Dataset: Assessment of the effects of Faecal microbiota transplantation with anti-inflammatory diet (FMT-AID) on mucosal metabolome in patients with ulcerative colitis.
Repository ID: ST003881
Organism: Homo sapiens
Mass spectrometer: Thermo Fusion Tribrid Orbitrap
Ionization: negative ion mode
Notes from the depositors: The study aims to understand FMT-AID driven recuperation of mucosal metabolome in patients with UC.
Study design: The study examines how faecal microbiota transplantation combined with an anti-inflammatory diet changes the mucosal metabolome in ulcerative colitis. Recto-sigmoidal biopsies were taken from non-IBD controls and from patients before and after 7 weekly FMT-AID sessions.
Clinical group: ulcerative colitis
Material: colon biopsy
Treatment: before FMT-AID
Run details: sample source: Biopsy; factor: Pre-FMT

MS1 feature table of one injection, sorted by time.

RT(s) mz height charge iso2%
495 221.0819 1.4e4 - -
495 319.1302 1.1e4 - -
495 332.1540 1.0e4 - -
495 166.0145 8.1e3 - -
495 178.9573 7.0e3 - -
496 193.0798 9.8e4 - -
496 491.1926 8.4e4 - -
496 234.0773 5.5e4 - -
496 183.0047 1.2e4 - -
496 238.0723 8.5e3 - -
496 341.1244 7.0e3 - -
498 179.0350 9.0e4 - -
498 390.9963 8.8e4 - -
498 471.0613 8.7e4 - -
498 251.0095 8.2e4 1 32
498 340.9815 5.7e4 - -
498 321.9789 3.9e4 - -
498 338.9812 3.9e4 - -
498 539.0489 3.8e4 - -
498 369.9995 3.7e4 - -
498 383.9788 3.6e4 - -
498 545.0659 3.3e4 - -
498 342.9770 2.8e4 - -
498 379.9845 2.8e4 - -
498 332.9687 2.5e4 - -
498 346.9843 2.2e4 - -
498 77.0394 2.1e4 - -
498 305.0645 1.8e4 - -
498 333.0458 1.8e4 - -
498 192.7563 1.7e4 - -
498 189.1134 1.6e4 - -
498 277.0123 1.6e4 - -
498 307.0312 1.5e4 - -
498 312.9801 1.4e4 - -
498 119.0501 1.4e4 - -
498 147.0451 1.3e4 - -
498 262.0701 7.4e3 - -
498 257.1033 6.7e3 - -
500 397.0132 4.7e4 1 -
500 193.0191 4.0e4 - -
500 458.9837 3.1e4 - -
500 359.1350 2.4e4 - -
500 193.7661 2.3e4 - -
500 192.3392 2.3e4 - -
500 147.0087 2.3e4 - -
500 207.0300 2.0e4 - -
500 318.9970 1.5e4 - -
500 313.1296 1.5e4 - -
500 193.0274 1.5e4 - -
500 408.9690 1.4e4 - -
500 452.9669 1.1e4 - -
502 197.0819 2.1e4 - -
502 150.0018 1.9e4 - -
502 465.0007 1.8e4 - -
502 526.9711 1.5e4 - -
502 231.1239 1.3e4 - -
502 406.9686 1.0e4 - -
502 229.0119 7.7e3 - -
503 209.0796 8.4e4 - -
503 222.0773 4.6e4 - -
503 277.0672 2.5e4 - -
503 365.1818 1.9e4 - -
503 337.1229 1.7e4 - -
503 125.0971 1.7e4 - -
503 400.1914 1.7e4 - -
503 435.9699 1.4e4 - -
503 112.0232 1.2e4 - -
503 191.0351 1.2e4 - -
505 593.3350 4.3e4 - -
505 91.0129 4.0e4 - -
505 501.2134 3.3e4 - -
505 237.1134 2.3e4 - -
505 193.0233 1.4e4 - -
505 431.2289 8.7e3 - -
505 585.2529 7.5e3 - -
505 215.1289 6.8e3 - -
507 381.1070 4.7e4 - -
507 243.1239 3.3e4 - -
507 452.1500 1.2e4 - -
507 331.1303 1.0e4 - -
507 248.0726 1.0e4 - -
507 259.1189 8.9e3 - -
507 255.1141 8.1e3 - -
509 171.1026 7.3e4 - -
509 267.0440 4.7e4 2 -
509 211.0976 4.5e4 - -
509 772.3379 3.0e4 1 -
509 317.1509 2.5e4 - -
509 207.0147 2.0e4 - -
509 295.1189 1.8e4 - -
509 213.0744 1.4e4 - -
509 203.1290 1.3e4 - -
509 255.0878 1.0e4 - -
509 229.8743 8.4e3 - -
509 134.9217 6.0e3 - -
511 171.0121 5.0e4 - -
511 266.0362 3.5e4 - -
511 154.9740 3.0e4 - -
511 194.9058 2.5e4 - -
511 289.1295 1.6e4 - -
511 253.1083 1.3e4 - -
511 297.0364 1.0e4 - -
511 240.0751 8.2e3 - -
511 217.1082 7.5e3 - -
511 181.0871 5.5e3 - -
512 289.1658 5.0e4 - -
512 162.0560 3.5e4 - -
512 193.0870 2.6e4 - -
512 267.1240 2.5e4 - -
512 239.0927 1.1e4 - -
512 397.1504 1.1e4 - -
512 177.0556 9.4e3 - -
512 171.9469 8.2e3 - -
512 299.0531 8.2e3 - -
514 286.0948 9.5e4 - -
514 677.3412 5.9e4 2 -
514 202.9971 5.4e4 2 -
514 275.1502 1.8e4 - -
514 112.9990 1.7e4 - -
514 246.0625 1.1e4 - -
514 116.9144 8.1e3 - -
514 257.9138 7.0e3 - -
516 360.2394 5.4e4 - -
516 199.0976 4.6e4 - -
516 185.0819 3.6e4 - -
516 244.9716 2.5e4 - -
516 716.3630 1.3e4 - -
516 209.0949 1.2e4 - -
516 207.9676 1.0e4 - -
516 112.9723 9.4e3 - -
516 205.0871 8.4e3 - -
516 139.0399 6.2e3 - -
516 324.8824 5.9e3 - -
518 173.9947 1.2e4 - -
518 349.9068 1.2e4 - -
518 248.0777 9.1e3 - -
518 286.9700 7.7e3 - -
518 100.9223 6.6e3 - -
518 153.0556 6.5e3 - -
519 190.9284 9.9e4 - -
519 129.9756 7.4e4 - -
519 277.1083 4.6e4 - -
519 146.9385 4.3e4 - -
519 297.1134 3.2e4 - -
519 246.0750 3.0e4 2 -
519 301.1195 2.8e4 - -
519 294.9538 1.8e4 - -
519 266.0180 1.6e4 - -
519 320.8865 1.3e4 - -
519 341.1244 1.2e4 - -
519 268.9548 1.1e4 - -
519 259.9339 1.0e4 - -
519 266.0531 8.2e3 - -
519 163.0247 6.7e3 - -
521 152.0352 6.4e4 - -
521 387.0076 4.8e4 - -
521 472.9535 3.3e4 - -
521 403.9977 2.4e4 - -
521 174.0020 1.4e4 - -
521 311.9346 9.7e3 - -
521 259.0284 8.7e3 - -
521 174.9871 7.9e3 - -
521 142.9288 7.8e3 - -
521 196.9218 7.4e3 - -
521 85.0293 5.9e3 - -
523 479.2653 7.8e4 - -
523 178.0509 6.1e4 - -
523 362.2187 3.3e4 - -
523 245.1396 2.8e4 - -
523 329.1145 1.6e4 - -
523 283.1189 1.1e4 - -
523 189.1132 1.1e4 - -
523 134.0610 1.0e4 - -
523 181.0870 9.2e3 - -
523 223.0284 9.0e3 - -
523 167.0713 8.7e3 - -
523 154.0509 8.7e3 - -
523 203.0866 8.3e3 - -
525 187.0400 1.3e4 - -
525 436.8773 8.2e3 - -
525 246.9366 7.6e3 - -
525 237.0617 6.2e3 - -
527 140.9860 6.2e4 - -
527 91.0129 4.1e4 - -
527 343.0413 3.5e4 - -
527 173.9261 2.9e4 - -
527 337.0244 2.6e4 - -
527 292.0440 2.4e4 - -
527 185.0383 2.2e4 - -
527 213.0153 1.6e4 - -
527 230.0130 1.4e4 - -
527 130.9288 1.2e4 - -
527 458.8618 1.1e4 - -
527 251.0309 1.1e4 - -
527 210.0408 8.1e3 - -
528 405.1921 5.7e4 - -
528 301.0719 4.0e4 - -
528 223.0960 2.2e4 - -
528 233.0573 1.7e4 - -
528 166.9941 7.4e3 - -
528 456.8616 7.0e3 - -
530 372.9016 3.4e4 - -
530 265.1083 2.3e4 - -
530 102.9333 1.8e4 - -
530 160.9766 1.4e4 - -
530 180.8996 1.3e4 - -
530 100.9258 1.2e4 - -
530 218.9724 1.1e4 - -
530 145.9416 1.1e4 - -
530 236.0256 1.1e4 - -
530 112.9832 1.0e4 - -
530 259.1552 9.3e3 - -
530 408.2160 9.1e3 - -
530 273.1346 9.0e3 - -
530 102.9377 7.4e3 - -
532 213.1133 2.3e4 - -
532 326.9035 2.2e4 - -
532 271.1090 2.1e4 - -
532 495.2603 1.9e4 - -
532 215.9218 1.6e4 - -
532 255.1240 1.3e4 - -
532 232.9319 1.2e4 - -
532 213.9639 9.8e3 - -
532 68.9955 9.5e3 - -
532 116.9309 9.0e3 - -
532 345.2285 6.9e3 - -
534 248.9804 8.7e4 - -
534 304.9142 5.1e4 - -
534 440.8891 2.7e4 - -
534 514.8935 2.6e4 - -
534 429.2132 2.5e4 - -
534 452.9230 2.1e4 - -
534 185.1183 2.1e4 - -
534 394.8910 1.9e4 - -
534 232.9148 1.5e4 - -
534 576.8642 1.3e4 - -
534 409.2238 1.2e4 - -
534 398.8867 1.0e4 - -
534 281.1396 9.3e3 - -
534 526.8493 8.4e3 - -
534 246.0625 7.7e3 - -
534 174.9606 7.6e3 - -
534 174.9813 6.2e3 - -
535 223.0977 7.4e4 - -
535 91.0129 4.2e4 - -
535 541.2659 2.2e4 - -
535 322.8869 1.8e4 - -
535 508.8766 1.7e4 - -
535 236.0929 1.6e4 - -
535 300.9023 1.4e4 - -
535 368.8898 1.2e4 - -
535 388.8741 8.9e3 - -
535 371.9011 8.7e3 - -
535 188.9331 8.4e3 - -
535 413.2183 8.3e3 - -
535 116.9259 7.6e3 - -
535 116.9421 7.3e3 - -
537 385.1870 9.5e4 1 -
537 339.1815 6.6e4 - -
537 407.2078 5.1e4 - -
537 302.1975 3.4e4 - -
537 375.1580 2.3e4 - -
537 257.1396 1.5e4 - -
537 253.9188 1.2e4 - -
537 238.0776 1.2e4 - -
537 84.9905 1.2e4 - -
537 582.8810 1.1e4 - -
537 411.2391 9.7e3 - -
537 208.9215 9.3e3 - -
537 112.9875 8.1e3 - -
537 100.9444 7.2e3 - -
537 115.9341 6.7e3 - -
539 378.9186 9.6e4 - -
539 299.0311 5.8e4 1 -
539 230.9970 4.2e4 - -
539 154.9904 3.9e4 - -
539 316.2131 3.7e4 - -
539 91.0136 3.2e4 - -
539 240.0515 2.8e4 - -
539 212.0024 2.2e4 - -
539 259.1818 1.6e4 - -
539 381.2034 1.4e4 - -
539 114.9897 1.3e4 - -
539 415.1976 9.7e3 - -
539 240.9288 7.8e3 - -
539 240.0807 7.6e3 - -
539 334.9067 7.3e3 - -
539 237.0617 6.5e3 - -
541 397.0614 1.0e5 - -
541 166.0509 4.2e4 - -
541 287.1502 3.1e4 - -
541 225.1133 2.2e4 - -
541 450.2070 1.9e4 - -
541 283.1553 1.8e4 - -
541 183.1026 1.4e4 - -
541 335.1979 1.4e4 - -
541 117.9248 1.2e4 - -
541 374.9067 1.0e4 - -
541 328.8898 1.0e4 - -
541 341.1145 9.8e3 - -
541 443.2291 7.7e3 - -
541 231.1603 7.7e3 - -
543 395.1826 8.4e4 - -
543 253.1083 5.9e4 - -
543 483.2350 5.0e4 - -
543 91.0050 4.8e4 - -
543 194.9243 4.6e4 - -
543 209.0820 2.9e4 - -
543 262.9119 1.8e4 - -
543 112.9877 1.3e4 - -
544 102.9566 6.1e4 - -
544 446.9060 4.1e4 - -
544 328.9039 3.6e4 - -
544 351.1927 3.4e4 - -
544 198.9316 2.9e4 - -
544 257.0491 2.7e4 - -
544 390.8745 1.5e4 - -
544 330.8993 1.4e4 - -
544 260.9023 1.3e4 - -
544 309.1019 1.3e4 - -
544 435.1994 1.1e4 - -
544 102.9486 1.0e4 - -
544 323.1249 8.1e3 - -
544 159.9793 7.6e3 - -
544 285.1709 7.2e3 - -
546 385.2234 7.6e4 - -
546 179.0713 7.3e4 - -
546 91.0018 3.2e4 - -
546 231.0516 2.9e4 - -
546 104.9537 2.6e4 - -
546 417.2133 2.5e4 - -
546 306.9192 1.8e4 - -
546 130.9287 1.4e4 - -
546 266.9192 8.3e3 - -
546 104.9288 7.6e3 - -
548 169.0869 8.6e4 1 -
548 146.9232 5.7e4 - -
548 473.2394 4.8e4 - -
548 260.9165 4.3e4 - -
548 258.9160 3.0e4 - -
548 235.0977 2.5e4 - -
548 475.1979 1.8e4 - -
548 401.0880 1.3e4 - -
548 224.0566 1.2e4 - -
548 255.1604 9.2e3 - -
548 362.9410 8.6e3 - -
548 130.9835 7.9e3 - -
548 266.5379 6.8e3 - -
550 316.9480 9.1e4 - -
550 325.1660 8.7e4 1 -
550 431.1712 6.5e4 - -
550 173.1183 5.0e4 - -
550 384.9355 4.1e4 - -
550 353.1972 3.6e4 - -
550 189.9315 2.4e4 - -
550 396.8913 2.3e4 - -
550 238.9318 2.2e4 - -
550 261.1498 2.2e4 - -
550 289.0696 2.1e4 - -
550 299.9193 2.0e4 - -
550 255.0727 1.8e4 - -
550 267.0876 1.7e4 - -
550 463.1614 1.6e4 - -
550 287.6119 1.6e4 - -
550 203.1289 1.1e4 - -
550 155.0017 8.6e3 - -
551 393.1662 9.2e4 - -
551 419.1844 9.0e4 - -
551 446.2033 7.7e4 - -
551 291.1603 6.1e4 - -
551 299.1654 5.6e4 - -
551 383.2078 5.6e4 - -
551 515.1592 5.1e4 - -
551 237.1136 4.5e4 - -
551 241.1447 4.2e4 - -
551 90.9940 3.9e4 - -
551 225.1497 3.8e4 - -
551 625.2618 3.8e4 - -
551 226.9661 2.5e4 - -
551 211.1340 2.2e4 - -
551 297.1708 1.6e4 - -
551 148.9389 1.3e4 - -
551 552.3675 1.1e4 - -
553 357.0618 2.5e4 - -
553 199.1340 1.9e4 - -
553 257.1760 1.2e4 - -
553 195.0662 1.2e4 - -
553 257.9191 1.0e4 - -
553 203.4988 8.2e3 - -
555 411.2390 7.5e4 - -
555 289.1059 7.2e4 - -
555 278.1530 6.4e4 - -
555 335.1015 6.2e4 - -
555 357.0933 5.8e4 - -
555 227.1290 5.8e4 - -
555 221.1184 2.1e4 - -
555 403.0890 2.0e4 - -
555 309.1748 1.9e4 - -
557 407.2400 7.2e4 - -
557 431.2288 5.4e4 - -
